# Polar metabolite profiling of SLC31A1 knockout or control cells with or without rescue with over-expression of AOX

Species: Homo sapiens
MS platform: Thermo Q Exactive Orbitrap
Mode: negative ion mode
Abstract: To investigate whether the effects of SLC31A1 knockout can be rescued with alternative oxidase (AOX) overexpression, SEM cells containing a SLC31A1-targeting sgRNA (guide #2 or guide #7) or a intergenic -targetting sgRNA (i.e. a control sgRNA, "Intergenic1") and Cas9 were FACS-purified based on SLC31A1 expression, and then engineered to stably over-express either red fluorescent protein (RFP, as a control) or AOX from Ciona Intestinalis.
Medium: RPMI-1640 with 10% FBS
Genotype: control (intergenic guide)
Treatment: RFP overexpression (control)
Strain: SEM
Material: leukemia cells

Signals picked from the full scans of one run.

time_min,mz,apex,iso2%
2.52,122.007,3.1e6,-
2.57,94.981,3.2e6,-
2.59,164.989,4.0e6,-
2.67,120.999,1.6e7,4
2.67,94.981,3.1e6,-
2.70,446.972,1.5e7,8
2.70,222.982,1.5e7,5
2.87,138.020,2.4e6,-
2.87,161.990,2.1e6,-
2.90,410.961,6.0e6,8
2.92,150.002,5.4e6,-
2.95,94.981,3.3e6,-
2.95,170.010,2.3e6,-
2.97,458.910,1.6e7,16
2.97,381.970,2.3e6,-
2.99,365.976,5.1e6,-
3.02,126.968,7.3e6,-
3.02,110.991,3.2e6,-
3.12,124.994,4.2e6,-
3.15,426.938,1.6e8,12
3.15,292.965,1.1e7,-
3.15,338.958,8.0e6,12
3.19,228.951,8.7e6,-
3.22,184.961,6.1e7,-
3.22,154.963,2.8e7,-
3.22,126.968,1.3e7,-
3.22,289.954,2.5e6,-
3.24,129.019,1.5e7,-
3.27,185.965,4.2e6,-
3.27,382.948,3.1e6,-
3.29,139.989,5.0e6,-
3.29,111.009,2.7e6,-
3.29,101.024,2.5e6,-
3.32,153.993,5.0e6,-
3.32,142.963,1.8e6,-
3.32,106.996,1.7e6,-
3.34,822.915,4.5e6,-
3.39,99.009,2.2e6,-
3.39,94.996,1.8e6,-
3.42,186.957,5.6e6,-
3.42,156.959,3.4e6,-
3.44,291.957,1.9e6,-
3.44,153.993,7.1e6,-
3.44,155.967,2.3e6,-
3.47,307.004,1.7e6,-
3.51,122.991,4.3e7,-
3.54,153.993,8.7e6,-
3.56,398.966,2.6e6,-
3.56,170.958,1.7e6,-
3.59,107.991,6.3e6,-
3.59,152.983,1.8e6,-
3.59,175.982,1.7e6,-
3.61,258.088,1.7e6,-
3.61,123.986,3.4e6,-
3.61,306.967,2.9e6,-
3.63,258.010,7.0e6,-
3.64,123.999,4.8e6,-
3.64,258.000,4.8e6,-
3.64,87.996,1.7e6,-
3.66,257.872,4.5e6,-
3.66,395.182,1.8e6,-
3.69,394.931,4.6e6,-
3.69,106.996,3.7e6,-
3.69,258.096,3.2e6,-
3.69,394.759,2.5e6,-
3.71,122.991,5.0e7,-
3.71,153.993,9.3e6,-
3.71,259.970,2.2e6,-
3.71,175.025,2.0e6,-
3.73,395.020,7.6e6,-
3.74,258.977,6.9e6,-
3.74,189.979,1.9e6,-
3.76,277.992,3.0e6,-
3.76,153.988,2.3e6,-
3.76,197.977,2.0e6,-
3.78,306.957,1.6e6,-
3.79,257.993,9.8e6,-
3.79,94.996,3.9e6,-
3.79,261.974,3.1e6,-
3.79,140.990,1.7e6,-
3.79,243.985,1.6e6,-
3.81,154.996,2.6e6,-
3.81,234.970,1.8e6,-
3.83,258.010,7.5e6,-
3.83,394.897,2.7e6,-
3.83,122.991,5.3e7,-
3.83,138.020,2.1e7,-
3.83,257.970,1.2e7,-
3.83,138.989,5.5e6,-
3.83,229.960,4.7e6,-
3.86,151.981,5.8e6,-
3.86,258.090,5.1e6,-
3.86,306.967,3.9e6,-
3.86,395.169,2.6e6,-
3.86,87.997,2.3e6,-
3.86,138.980,2.2e6,-
3.88,124.994,1.1e7,-
3.88,153.993,1.1e7,-
3.88,138.968,2.5e6,-
3.88,175.982,2.2e6,-
3.88,112.987,2.1e6,-
3.88,123.009,1.7e6,-
3.91,106.996,5.0e6,-
3.91,394.757,3.2e6,-
3.91,258.099,2.0e6,-
3.91,184.023,1.9e6,-
3.93,122.991,5.5e7,-
3.93,168.046,2.1e6,-
3.98,138.989,3.7e6,-
3.98,257.866,2.9e6,-
3.98,243.985,1.7e6,-
4.01,106.996,4.3e6,-
4.01,306.971,3.4e6,-
4.01,138.991,2.7e6,-
4.01,200.014,2.4e6,-
4.01,139.023,2.0e6,-
4.01,150.002,2.0e6,-
4.03,257.875,4.5e6,-
4.03,94.996,4.3e6,-
4.03,394.747,1.8e6,-
4.06,153.992,8.5e6,-
4.06,107.991,8.3e6,-
4.06,258.093,5.7e6,-
4.06,112.987,2.4e6,-
4.06,201.002,2.2e6,-
4.06,200.984,1.8e6,-
4.08,153.993,9.6e6,-
4.08,189.992,3.2e6,-
4.08,154.995,2.5e6,-
4.10,395.175,3.1e6,-
4.10,394.881,1.8e6,-
4.11,124.987,3.7e6,-
4.11,138.981,2.1e6,-
4.13,122.991,6.0e7,-
4.13,110.991,3.4e7,-
4.13,153.989,3.0e6,-
4.15,394.993,9.9e6,-
4.18,352.971,1.2e7,-
4.18,172.023,9.4e6,-
4.18,176.984,1.8e6,-
4.20,277.992,3.7e6,-
4.20,395.000,3.9e6,-
4.20,795.941,1.9e6,-
4.22,258.091,6.0e6,-
4.22,257.863,1.7e6,-
4.23,138.020,2.5e7,-
4.23,153.993,1.1e7,-
4.23,395.172,3.6e6,-
4.23,353.975,2.6e6,-
4.25,151.981,7.2e6,-
4.25,306.967,4.2e6,-
4.25,87.997,3.1e6,-
4.25,111.994,3.1e6,-
4.25,189.979,1.9e6,-
4.27,395.050,2.5e6,-
4.28,257.875,4.9e6,-
4.28,229.016,2.1e6,-
4.28,173.007,1.7e6,-
4.28,88.107,1.7e6,-
4.30,258.004,6.6e6,-
4.30,262.984,2.6e6,-
4.30,196.979,2.2e7,-
4.30,257.967,1.6e7,-
4.30,153.993,8.9e6,-
4.30,171.988,5.8e6,-
4.30,94.996,4.4e6,-
4.30,154.996,3.2e6,-
4.30,235.978,1.9e6,-
4.35,257.937,2.3e6,-
4.35,350.976,1.4e8,-
4.38,153.993,1.1e7,-
4.38,123.999,8.0e6,-
4.38,139.023,2.7e6,-
4.38,379.008,2.5e6,-
4.38,178.988,1.8e6,-
4.40,258.019,3.6e6,-
4.40,229.987,3.1e8,-
4.40,273.977,5.5e7,-
4.40,257.996,1.8e7,-
4.40,174.984,1.8e7,-
4.40,257.963,7.0e6,-
4.40,138.989,4.9e6,-
4.40,214.987,4.0e6,-
4.40,134.007,3.6e6,-
4.40,87.997,3.4e6,-
4.40,168.046,2.3e6,-
4.40,88.106,1.6e6,-
4.40,150.002,1.6e6,-
4.43,307.003,3.7e6,-
4.43,200.984,2.8e6,-
4.43,175.982,1.7e6,-
4.45,227.005,1.8e7,-
4.45,257.993,1.5e7,-
4.45,394.987,7.6e6,-
4.45,258.000,6.8e6,-
4.45,257.875,4.5e6,-
4.45,184.023,2.4e6,-
4.45,243.985,2.3e6,-
4.47,398.966,4.5e6,-
4.48,232.986,5.1e6,-
